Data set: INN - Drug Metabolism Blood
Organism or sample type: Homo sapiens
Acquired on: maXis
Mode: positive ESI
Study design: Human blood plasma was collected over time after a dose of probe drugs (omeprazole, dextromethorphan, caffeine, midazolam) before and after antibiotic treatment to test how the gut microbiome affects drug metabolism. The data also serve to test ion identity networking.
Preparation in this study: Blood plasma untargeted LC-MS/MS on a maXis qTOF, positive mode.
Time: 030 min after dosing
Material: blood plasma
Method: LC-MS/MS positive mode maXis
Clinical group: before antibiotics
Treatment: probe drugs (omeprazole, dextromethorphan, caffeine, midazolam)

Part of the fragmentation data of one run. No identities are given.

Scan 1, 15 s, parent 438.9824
**large (> 25 %)** 403.0060
**medium (5–25 %)** 80.9461; 82.9447; 140.9007; 224.8874; 256.8185; 258.8160; 258.9804; 381.0243; 404.0090

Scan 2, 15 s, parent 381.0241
**large (> 25 %)** 203.0512; 381.0258
**medium (5–25 %)** 80.9471; 82.9451; 138.9048; 198.8640; 199.9919; 204.0572; 206.8918; 255.0290

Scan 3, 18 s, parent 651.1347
**large (> 25 %)** 315.0794; 359.0428; 651.1348
**medium (5–25 %)** 316.0818; 360.0447; 403.0054
**small (≤ 5 %)** 203.0513; 269.0479

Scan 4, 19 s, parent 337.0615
**large (> 25 %)** 337.0620
**medium (5–25 %)** 203.0771; 204.0240; 279.0559
**small (≤ 5 %)** 132.0023; 175.0473; 178.0059; 233.0511; 235.0662; 247.0682

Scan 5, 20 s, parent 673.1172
**large (> 25 %)** 315.0794; 337.0602; 381.0228; 673.1176
**medium (5–25 %)** 199.9911; 480.0005; 671.0884
**small (≤ 5 %)** 256.8228; 359.0384; 460.9805

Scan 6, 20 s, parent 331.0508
**large (> 25 %)** 331.0513
**medium (5–25 %)** 225.0558; 251.0337; 261.0809; 269.0450; 287.0502; 305.0641
**small (≤ 5 %)** 212.8465; 242.9461; 243.0336

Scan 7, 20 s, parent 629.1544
**large (> 25 %)** 337.0598
**medium (5–25 %)** 315.0777; 338.0619; 629.1500

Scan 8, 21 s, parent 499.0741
**large (> 25 %)** 331.0448; 349.0561
**medium (5–25 %)** 164.9181; 225.0498; 269.0454; 287.0526; 305.0674; 332.9283; 337.0616; 381.0288

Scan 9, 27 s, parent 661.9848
**large (> 25 %)** 622.0369; 659.9826
**medium (5–25 %)** 203.0517; 315.0915; 353.0367; 368.9858; 531.8879; 560.1168; 622.0861; 628.8583

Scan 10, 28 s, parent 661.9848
**large (> 25 %)** 659.9875
**medium (5–25 %)** 315.0887; 358.9230; 375.0055; 499.7543; 587.0774; 596.7664; 622.0181; 625.0012; 659.9178

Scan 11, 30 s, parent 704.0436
**large (> 25 %)** 644.0103
**medium (5–25 %)** 80.9452; 86.0948; 135.0022; 203.0497; 315.0749; 375.0255; 626.8542; 645.0168; 645.0609

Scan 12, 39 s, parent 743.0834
**large (> 25 %)** 644.0182
**medium (5–25 %)** 196.8631; 203.0600; 419.0467; 454.0387; 543.3356; 645.0025; 645.0498; 704.0698; 705.4308

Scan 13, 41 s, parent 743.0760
**large (> 25 %)** 644.0120
**medium (5–25 %)** 210.0484; 220.1353; 353.0411; 583.9408; 597.9818; 641.5048; 645.0182; 646.0229; 669.9548

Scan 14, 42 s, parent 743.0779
**large (> 25 %)** 644.0016
**medium (5–25 %)** 122.0552; 210.0197; 315.0673; 403.0117; 522.8972; 536.4531; 594.3171; 597.3974; 645.0164

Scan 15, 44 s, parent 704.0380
**large (> 25 %)** 644.0150
**medium (5–25 %)** 456.8236; 586.6586; 645.0198; 646.0225; 659.9599
**small (≤ 5 %)** 165.0758; 315.0841; 324.7972; 668.7799

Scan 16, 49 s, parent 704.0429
**large (> 25 %)** 644.0101; 645.0112
**medium (5–25 %)** 302.9668; 404.9267; 509.7663; 603.3911
**small (≤ 5 %)** 278.9129; 337.0518; 455.9805; 584.8252

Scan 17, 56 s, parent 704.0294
**large (> 25 %)** 644.0139
**medium (5–25 %)** 645.0172; 646.0126
**small (≤ 5 %)** 80.9452; 453.6866; 540.7963; 575.4246; 594.8714; 646.9821; 671.3469

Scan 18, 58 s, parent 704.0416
**large (> 25 %)** 644.0131
**medium (5–25 %)** 645.0141
**small (≤ 5 %)** 602.0150; 624.5688; 644.0720; 647.9836

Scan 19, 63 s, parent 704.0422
**large (> 25 %)** 644.0107
**medium (5–25 %)** 643.9094; 645.0238; 646.0121
**small (≤ 5 %)** 192.0826; 450.9124; 451.0391; 463.9638; 510.7921; 626.7984

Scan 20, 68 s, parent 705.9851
**large (> 25 %)** 644.0104
**medium (5–25 %)** 602.0229; 645.0169; 705.9814
**small (≤ 5 %)** 309.8972; 338.9478; 419.2683; 458.3962; 582.9528; 646.0277

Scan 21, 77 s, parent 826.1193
**large (> 25 %)** 188.0712; 205.0935; 622.0297
**medium (5–25 %)** 227.0955; 621.9203; 623.0274; 644.0012; 646.7017; 658.8220; 678.9395

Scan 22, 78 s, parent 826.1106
**large (> 25 %)** 205.0970; 622.0314
**medium (5–25 %)** 188.0710; 466.9943; 568.9988; 621.8773; 623.0013; 623.0540; 624.0299; 753.9138

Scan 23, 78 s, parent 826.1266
**large (> 25 %)** 205.0964; 622.0270
**medium (5–25 %)** 188.0756; 203.0525; 623.0402; 644.0225; 645.0286; 687.5143; 807.0272
**small (≤ 5 %)** 241.8364

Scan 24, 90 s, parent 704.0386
**large (> 25 %)** 644.0129
**medium (5–25 %)** 84.0839; 645.0117; 646.0204
**small (≤ 5 %)** 258.9907; 556.5005; 582.7627; 583.0583

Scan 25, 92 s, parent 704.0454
**large (> 25 %)** 644.0116
**medium (5–25 %)** 83.0640; 645.0112
**small (≤ 5 %)** 84.0787; 257.9854; 464.8705; 644.8578

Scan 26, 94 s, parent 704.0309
**large (> 25 %)** 644.0098
**medium (5–25 %)** 645.0115; 646.0060; 660.0096
**small (≤ 5 %)** 84.9095; 310.8606; 382.9154; 597.9474; 620.9838; 624.4211

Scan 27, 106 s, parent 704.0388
**large (> 25 %)** 644.0105; 645.0245
**small (≤ 5 %)** 254.9051; 278.9036; 352.8966; 394.8489; 518.8149; 601.9702; 645.9909

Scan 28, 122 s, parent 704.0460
**large (> 25 %)** 644.0137
**medium (5–25 %)** 224.0372; 598.2861; 645.0119; 646.0139
**small (≤ 5 %)** 394.9538; 565.7453; 655.8582; 685.8686

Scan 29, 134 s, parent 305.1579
**large (> 25 %)** 305.1591
**medium (5–25 %)** 97.1007; 117.0895; 272.8546; 279.0851; 286.1677; 293.7574; 303.1312

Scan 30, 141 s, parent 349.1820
**large (> 25 %)** 349.1869
**medium (5–25 %)** 202.1041; 226.9660; 232.9887; 245.9850; 252.9513; 286.0035; 294.3205; 319.7023
**small (≤ 5 %)** 322.8571

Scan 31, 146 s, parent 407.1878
**large (> 25 %)** 407.1856
**medium (5–25 %)** 210.0816; 272.1790; 329.1841; 349.1831
**small (≤ 5 %)** 243.2419; 288.9601; 289.1967; 350.2014; 357.0572

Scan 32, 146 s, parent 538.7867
**large (> 25 %)** 538.7803
**medium (5–25 %)** 206.0126; 217.1323; 218.1393; 224.9294; 227.0998; 260.9276; 448.2416; 527.6874; 529.7731

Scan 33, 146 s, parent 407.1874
**large (> 25 %)** 407.1895
**medium (5–25 %)** 135.0054; 159.0875; 208.9437; 238.0463; 288.1930; 349.1869
**small (≤ 5 %)** 242.9607; 294.9830; 405.2588

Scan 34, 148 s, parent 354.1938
**large (> 25 %)** 120.0801; 175.1189; 210.1232; 305.1626; 322.1920
**medium (5–25 %)** 162.1132; 167.1169; 190.0952; 245.1246; 293.0112

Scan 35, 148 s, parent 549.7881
**large (> 25 %)** 549.7902
**medium (5–25 %)** 110.0692; 130.0585; 141.0653; 243.0810; 296.1535; 460.5096; 511.7133; 531.9953
**small (≤ 5 %)** 159.0929

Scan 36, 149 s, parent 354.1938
**large (> 25 %)** 120.0802; 175.1188; 210.1226; 322.1860
**medium (5–25 %)** 195.1105; 245.1292; 254.1615; 274.1540; 305.1563; 348.1907

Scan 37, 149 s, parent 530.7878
**large (> 25 %)** 530.7889
**medium (5–25 %)** 521.7831; 522.2652
**small (≤ 5 %)** 209.1430; 318.9908; 352.9971; 356.9211; 404.2121; 452.7242; 516.2836

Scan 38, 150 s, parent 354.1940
**large (> 25 %)** 120.0795; 195.1106; 254.1659; 322.1897; 348.1946
**medium (5–25 %)** 162.1120; 175.1188; 210.1211; 305.1600; 321.6691

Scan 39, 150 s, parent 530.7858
**large (> 25 %)** 530.7887
**medium (5–25 %)** 175.1172; 237.1231; 404.2076; 500.9997; 501.2540; 507.7719; 516.2742; 521.7829; 522.2689

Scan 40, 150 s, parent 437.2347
**large (> 25 %)** 437.2325
**medium (5–25 %)** 135.0069; 167.1384; 220.1011; 221.1133; 232.9560; 271.1020; 344.9969; 374.9358; 430.0189

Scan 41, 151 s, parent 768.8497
**large (> 25 %)** 768.8509
**medium (5–25 %)** 274.1035; 428.2180; 445.2509; 633.3325; 645.3381; 646.3221; 758.4234; 760.3463; 766.0507

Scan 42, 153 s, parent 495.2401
**large (> 25 %)** 495.2401
**medium (5–25 %)** 220.0020; 302.8700; 348.8675; 402.8978; 423.9444; 436.8860; 442.2447; 483.7385; 485.6546

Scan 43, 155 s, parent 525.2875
**large (> 25 %)** 525.2903
**small (≤ 5 %)** 312.1956; 328.9338; 354.8492; 360.0009; 372.6682; 390.9364; 457.6678; 504.2679; 523.1953

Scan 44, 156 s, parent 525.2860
**large (> 25 %)** 525.2918
**medium (5–25 %)** 205.0052; 329.3861; 338.8868; 358.0915; 395.9577; 454.8152; 464.8983; 477.1093; 502.6786

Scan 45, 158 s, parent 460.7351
**large (> 25 %)** 263.1380; 460.7335
**medium (5–25 %)** 166.0870; 185.0932; 254.1643; 264.1416; 329.6643; 350.1680; 424.2354; 451.7292

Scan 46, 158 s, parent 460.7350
**large (> 25 %)** 263.1371
**medium (5–25 %)** 120.0802; 254.1628; 263.0750; 264.1462; 350.1704; 378.2001; 424.2318; 451.7393; 460.7359

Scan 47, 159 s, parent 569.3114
**large (> 25 %)** 569.3108
**medium (5–25 %)** 251.2665; 292.8011; 306.9688; 328.9166; 423.7376; 460.0016; 486.1294; 501.2221; 511.7916

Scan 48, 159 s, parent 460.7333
**large (> 25 %)** 263.1381; 460.7379
**medium (5–25 %)** 158.1019; 242.9063; 264.1408; 331.1684; 350.1718; 384.2036; 451.7213; 452.2407

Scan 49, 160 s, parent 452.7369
**large (> 25 %)** 263.1400; 264.1405
**medium (5–25 %)** 120.0792; 313.1670; 350.1656; 361.1891; 370.1927; 409.2438; 444.2408; 452.7323

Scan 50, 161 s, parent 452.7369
**large (> 25 %)** 263.1386
**medium (5–25 %)** 120.0815; 185.0900; 254.1628; 264.1388; 312.6655; 350.1705; 351.1738; 370.1965; 452.7389

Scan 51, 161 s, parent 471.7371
**large (> 25 %)** 86.0966; 132.1023; 296.1631; 456.7000; 457.2151; 457.7014
**medium (5–25 %)** 195.0871; 246.1935; 324.1651; 383.1872

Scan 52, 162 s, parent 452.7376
**large (> 25 %)** 263.1382
**medium (5–25 %)** 120.0803; 264.1430; 321.6687; 350.1727; 370.1925; 370.6961; 408.2356; 443.7319; 452.7373

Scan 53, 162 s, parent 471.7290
**large (> 25 %)** 86.0973; 132.1011; 165.0726; 278.1309; 308.9833; 397.1958; 450.2209; 451.1969; 456.7054; 463.2119

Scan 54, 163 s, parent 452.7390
**large (> 25 %)** 263.1375; 264.1423
**medium (5–25 %)** 263.0967; 312.6610; 321.6734; 356.2028; 361.1927; 363.2139; 443.7349; 452.7390

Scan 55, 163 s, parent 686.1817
**large (> 25 %)** 540.2673; 686.1823
**medium (5–25 %)** 499.7612; 541.5850; 591.6187; 592.6321; 605.7990; 606.2952; 682.6726; 684.5250

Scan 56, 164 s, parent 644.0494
**large (> 25 %)** 153.0750; 309.0978; 315.0087; 395.9279; 466.7637; 538.6881; 612.3228; 624.2198; 625.3994; 641.2894

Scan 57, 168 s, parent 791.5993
**large (> 25 %)** 263.1380; 310.1359; 713.8018; 791.5934
**medium (5–25 %)** 110.0687; 216.9201; 378.1661; 421.7017; 528.7430; 788.5995

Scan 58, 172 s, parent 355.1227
**large (> 25 %)** 162.0787; 282.1242; 297.1465; 355.1210
**medium (5–25 %)** 150.0738; 163.0757; 191.0850; 268.1460; 283.1271; 296.1375

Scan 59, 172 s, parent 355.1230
**large (> 25 %)** 282.1235; 297.1446; 355.1189
**medium (5–25 %)** 139.0371; 149.0686; 205.0776; 279.1324; 280.0347; 283.1178; 304.9118

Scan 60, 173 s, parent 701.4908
**large (> 25 %)** 644.0097; 701.4891
**medium (5–25 %)** 216.9191; 226.9443; 430.8008; 434.8333; 515.8408; 553.9012; 562.0205; 624.8256

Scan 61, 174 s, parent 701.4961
**large (> 25 %)** 644.0084; 701.4953
**medium (5–25 %)** 83.0200; 168.2145; 512.8055; 540.2569; 573.6434; 614.9045; 644.9986; 698.8828

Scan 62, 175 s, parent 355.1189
**large (> 25 %)** 282.1233; 355.1210
**medium (5–25 %)** 134.9980; 149.0688; 281.1078; 296.1398; 308.0082; 310.9818; 332.8766; 340.1302

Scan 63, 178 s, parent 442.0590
**large (> 25 %)** 182.0617; 183.0690
**medium (5–25 %)** 122.0888; 149.0679; 151.0977; 162.0784; 184.0595; 282.1220; 362.0987; 371.4503

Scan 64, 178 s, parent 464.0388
**large (> 25 %)** 320.1345; 328.1127
**medium (5–25 %)** 163.0785; 184.9842; 278.1271; 313.0267; 432.9367; 453.5327; 462.2031; 464.0356

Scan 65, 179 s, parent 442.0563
**large (> 25 %)** 182.0628; 297.1476; 362.0998
**medium (5–25 %)** 151.0979; 183.0647; 265.0942; 282.1257; 314.9777; 346.0978; 363.1018

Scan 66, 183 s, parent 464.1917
**large (> 25 %)** 203.0648; 288.1566; 289.1626
**medium (5–25 %)** 199.0236; 204.0769; 205.1151; 290.2213; 296.1271; 347.0448; 433.5320

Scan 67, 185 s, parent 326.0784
**large (> 25 %)** 169.0747; 177.1083; 204.8856; 214.9906; 246.1570; 281.0559; 289.1023; 290.1122; 291.1033; 300.9072

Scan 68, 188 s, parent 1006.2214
**large (> 25 %)** 644.0151
**medium (5–25 %)** 328.1167; 366.1384; 505.8595; 644.9974; 646.0359; 670.8016; 883.0264; 994.0948; 1003.6943

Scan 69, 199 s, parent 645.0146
**large (> 25 %)** 136.9122; 149.1311; 218.0882; 262.2087; 484.9670; 498.0904; 542.9487; 598.9523; 628.6951; 645.0101

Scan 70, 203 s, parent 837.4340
**large (> 25 %)** 187.1466; 215.1442; 277.1169; 328.2203; 343.2070; 427.2965
**medium (5–25 %)** 240.1028; 245.1269; 344.2119; 400.2960

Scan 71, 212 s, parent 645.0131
**large (> 25 %)** 129.0580; 135.0023; 175.0397; 492.0076; 561.2519; 601.7551; 612.2156; 623.0114; 630.2051; 632.3285

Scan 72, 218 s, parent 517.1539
**large (> 25 %)** 185.0942; 515.1234; 517.1545
**medium (5–25 %)** 186.1013; 261.0464; 287.0391; 303.0228; 305.0855; 473.1311; 475.1260

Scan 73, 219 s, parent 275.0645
**large (> 25 %)** 275.0654
**small (≤ 5 %)** 141.8561; 203.9142; 231.0768; 247.0477; 267.9386; 273.1632

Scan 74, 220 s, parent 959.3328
**large (> 25 %)** 499.1428; 517.1528; 518.1563
**medium (5–25 %)** 500.1439; 519.1596; 729.2404; 730.2426
**small (≤ 5 %)** 287.0583

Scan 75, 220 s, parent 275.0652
**large (> 25 %)** 275.0655
**medium (5–25 %)** 106.0854; 125.9921; 145.9211; 186.1009; 199.1665; 232.2540; 256.2621; 257.2684; 273.0500

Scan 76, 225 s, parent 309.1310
**large (> 25 %)** 309.1319
**medium (5–25 %)** 80.9496; 200.8574; 226.2106; 267.1416; 279.1693; 300.1121; 300.9206

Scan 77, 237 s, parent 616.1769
**large (> 25 %)** 227.9236; 290.9229; 393.9633; 413.9828; 540.0009; 557.1716; 616.1857
**medium (5–25 %)** 229.9512; 288.9340; 554.0075

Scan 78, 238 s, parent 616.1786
**large (> 25 %)** 616.1725
**medium (5–25 %)** 191.9568; 205.9225; 210.9195; 246.9084; 267.9421; 341.1855; 455.9958; 477.9867; 599.2590

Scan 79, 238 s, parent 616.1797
**large (> 25 %)** 329.2100; 616.1806
**medium (5–25 %)** 138.9026; 252.9235; 326.9011; 371.9093; 395.9759; 495.2138; 557.1569; 558.0306

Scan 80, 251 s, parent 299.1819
**large (> 25 %)** 299.1843
**medium (5–25 %)** 196.8589; 253.1767; 254.8421; 265.2177; 273.0685
**small (≤ 5 %)** 213.9683

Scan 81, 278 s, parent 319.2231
**large (> 25 %)** 319.2226
**medium (5–25 %)** 84.0439; 185.9305; 243.1421; 260.1094; 262.9257; 295.9156
**small (≤ 5 %)** 317.2272

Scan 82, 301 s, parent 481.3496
**large (> 25 %)** 481.3464
**medium (5–25 %)** 82.9443; 109.1031; 264.1700; 289.3081; 299.2602; 339.2436; 447.3504; 449.3707; 479.3525

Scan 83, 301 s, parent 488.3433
**large (> 25 %)** 149.0583; 151.1129; 151.1452; 291.2218; 301.2675; 303.2321; 323.2229; 427.2566; 441.2215; 485.3248

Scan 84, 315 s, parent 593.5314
**large (> 25 %)** 575.5197; 593.5345
**medium (5–25 %)** 185.8964; 279.2318; 361.2337; 573.4696; 576.5347; 591.3534; 591.4125; 591.4660

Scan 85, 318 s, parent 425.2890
**large (> 25 %)** 425.2870
**medium (5–25 %)** 83.0853; 145.0993; 239.1839; 247.2016; 255.0955; 284.8137; 319.1550; 405.3326; 408.3110

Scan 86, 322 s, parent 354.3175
**large (> 25 %)** 331.3033
**medium (5–25 %)** 76.9997; 90.9790; 109.0990; 117.0726; 147.0804; 200.1891; 313.2914; 314.2962; 332.3018

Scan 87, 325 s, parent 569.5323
**large (> 25 %)** 569.5344
**medium (5–25 %)** 551.5196; 567.3926
**small (≤ 5 %)** 282.2821; 313.2927; 317.2487; 535.3335; 552.5273; 553.5308; 566.5722

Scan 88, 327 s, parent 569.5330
**large (> 25 %)** 569.5334
**medium (5–25 %)** 535.3387; 549.4482; 551.5271; 566.5745; 567.4025
**small (≤ 5 %)** 195.1381; 282.2962; 566.3019; 567.3167

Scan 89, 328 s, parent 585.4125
**large (> 25 %)** 361.2291; 362.2346; 585.4109
**medium (5–25 %)** 189.1679; 300.8116; 307.1859; 337.2310; 379.2485; 565.3942; 583.3898

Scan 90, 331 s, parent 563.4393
**large (> 25 %)** 339.2509; 563.4312
**medium (5–25 %)** 282.2794; 310.3080; 340.2542; 561.4141
**small (≤ 5 %)** 247.1620; 283.1865; 283.2628; 327.3310

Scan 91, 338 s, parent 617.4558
**large (> 25 %)** 540.0131; 615.4576
**medium (5–25 %)** 229.9204; 281.2471; 337.2415; 339.2488; 393.9670; 455.9861; 475.9927; 558.0213

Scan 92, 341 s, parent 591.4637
**large (> 25 %)** 279.2292; 559.4709; 575.4711; 577.4865; 588.5519; 591.4587
**medium (5–25 %)** 375.3584; 391.3685; 435.3500; 589.4390

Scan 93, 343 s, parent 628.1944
**large (> 25 %)** 223.0620; 225.0571; 281.0471; 285.0099; 355.0671; 371.1025; 373.0891; 445.1140
**medium (5–25 %)** 297.0868; 299.0616

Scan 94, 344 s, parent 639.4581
**large (> 25 %)** 636.1539; 637.3759; 639.4606
**medium (5–25 %)** 259.0226; 325.2239; 360.2036; 391.3022; 418.2327; 637.1502; 637.4294

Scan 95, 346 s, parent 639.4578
**large (> 25 %)** 639.4565
**medium (5–25 %)** 359.2186; 361.2350; 637.4502
**small (≤ 5 %)** 353.2832; 354.2985; 360.2197; 621.4391; 622.4642; 637.3568

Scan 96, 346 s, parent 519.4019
**large (> 25 %)** 239.1625; 519.4014
**medium (5–25 %)** 219.1387; 237.1880; 240.1665; 303.2340; 304.2292; 377.2629; 503.4135; 517.3920

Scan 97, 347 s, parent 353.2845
**large (> 25 %)** 101.0747; 227.0941; 307.1447; 313.2949; 319.2954; 331.3020; 350.3130
**medium (5–25 %)** 113.0759; 151.1271; 308.9024

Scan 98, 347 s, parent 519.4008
**large (> 25 %)** 239.1611; 519.4024
**medium (5–25 %)** 240.1685; 303.2291; 517.3840
**small (≤ 5 %)** 237.1413; 304.2320; 377.2794; 485.4012; 516.3882

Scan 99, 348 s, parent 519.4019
**large (> 25 %)** 239.1634; 519.4016
**medium (5–25 %)** 240.1646; 303.2306; 517.3785
**small (≤ 5 %)** 115.0351; 517.3306

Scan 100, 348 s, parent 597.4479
**large (> 25 %)** 279.2356; 391.3582; 435.3489; 559.4758; 577.4835; 578.4907; 595.4340; 597.4493
**medium (5–25 %)** 405.3698; 579.4974

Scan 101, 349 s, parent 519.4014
**large (> 25 %)** 239.1625; 519.4015
**medium (5–25 %)** 173.1183; 240.1670; 263.2410; 303.2286; 304.2251; 331.0430; 377.2689; 517.3743

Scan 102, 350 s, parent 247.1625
**large (> 25 %)** 124.0854
**medium (5–25 %)** 107.9691; 125.0925; 167.9814; 221.1474; 226.1703; 245.1754
**small (≤ 5 %)** 83.0818; 203.1406; 206.1351

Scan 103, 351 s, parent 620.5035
**large (> 25 %)** 540.0079; 617.4725; 618.4818; 620.4948
**medium (5–25 %)** 269.9366; 337.2341; 339.2491; 393.9714; 477.9872; 558.0112

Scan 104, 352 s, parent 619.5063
**large (> 25 %)** 617.4760
**medium (5–25 %)** 269.9371; 337.2343; 339.2512; 415.9715; 455.9868; 475.9958; 477.9898; 540.0060; 558.0132

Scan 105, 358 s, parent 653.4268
**large (> 25 %)** 391.1980; 653.4268
**medium (5–25 %)** 371.1826; 373.1903; 374.1824; 389.1838; 392.2002; 393.2000; 394.2038; 651.4109

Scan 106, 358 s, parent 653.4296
**large (> 25 %)** 391.1996; 392.1966; 393.1928; 653.4333
**medium (5–25 %)** 201.0439; 343.1292; 373.1792; 374.1852; 375.1895; 651.4154

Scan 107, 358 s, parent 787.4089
**large (> 25 %)** 619.4896
**medium (5–25 %)** 339.2562; 617.4771; 620.4927; 621.4901
**small (≤ 5 %)** 193.0806; 533.4014; 618.5059; 663.4681; 785.5910

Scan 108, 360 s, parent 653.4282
**large (> 25 %)** 391.1986; 392.2013; 393.1891; 653.4318
**medium (5–25 %)** 190.0942; 371.1674; 373.1839; 389.1747; 610.4551; 619.4431

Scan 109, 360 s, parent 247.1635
**large (> 25 %)** 124.0857
**medium (5–25 %)** 120.9935; 125.0794; 125.0926; 148.0876; 165.1145; 189.1086; 205.1670; 230.0662; 247.1651

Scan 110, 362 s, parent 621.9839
**large (> 25 %)** 339.2497; 619.4912
**medium (5–25 %)** 393.9689; 477.9899; 540.0046; 558.0094
**small (≤ 5 %)** 354.9540; 455.9851; 475.9859; 618.4774

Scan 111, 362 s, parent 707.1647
**large (> 25 %)** 707.1708
**medium (5–25 %)** 206.9047; 283.0461; 285.0096; 355.0679; 360.0659; 371.1059; 399.8765; 667.1055; 705.5297

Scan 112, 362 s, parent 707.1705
**large (> 25 %)** 707.1685
**medium (5–25 %)** 357.0702; 431.0850
**small (≤ 5 %)** 223.0612; 360.0344; 372.1022; 374.1041; 446.1216; 447.1257; 704.4413

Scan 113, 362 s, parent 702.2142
**large (> 25 %)** 223.0644; 224.0673; 355.0701; 356.0732; 359.0297; 371.1013; 372.1028; 429.0864; 445.1186; 446.1208

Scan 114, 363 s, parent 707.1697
**large (> 25 %)** 707.1680
**medium (5–25 %)** 373.0998; 447.1217
**small (≤ 5 %)** 223.0616; 281.0458; 297.0793; 355.0726; 357.0688; 359.0282; 372.0904

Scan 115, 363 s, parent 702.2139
**large (> 25 %)** 223.0602; 299.0609; 355.0700; 356.0675; 371.1035; 429.0879; 445.1179
**medium (5–25 %)** 281.0527; 373.0981; 446.1207

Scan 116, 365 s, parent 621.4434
**large (> 25 %)** 339.2483; 540.0062; 619.4895
**medium (5–25 %)** 331.9552; 393.9712; 475.9966; 477.9911; 541.0148; 558.0207; 621.4482

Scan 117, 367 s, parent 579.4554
**large (> 25 %)** 541.4553; 559.4774; 561.4877; 577.4675; 579.4592
**medium (5–25 %)** 233.1906; 296.2537; 523.4855; 543.4683; 576.4882

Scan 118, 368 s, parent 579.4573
**large (> 25 %)** 541.4680; 559.4746; 579.4586
**medium (5–25 %)** 155.1091; 279.2403; 293.2559; 435.3515; 544.4801; 561.4840; 576.4633
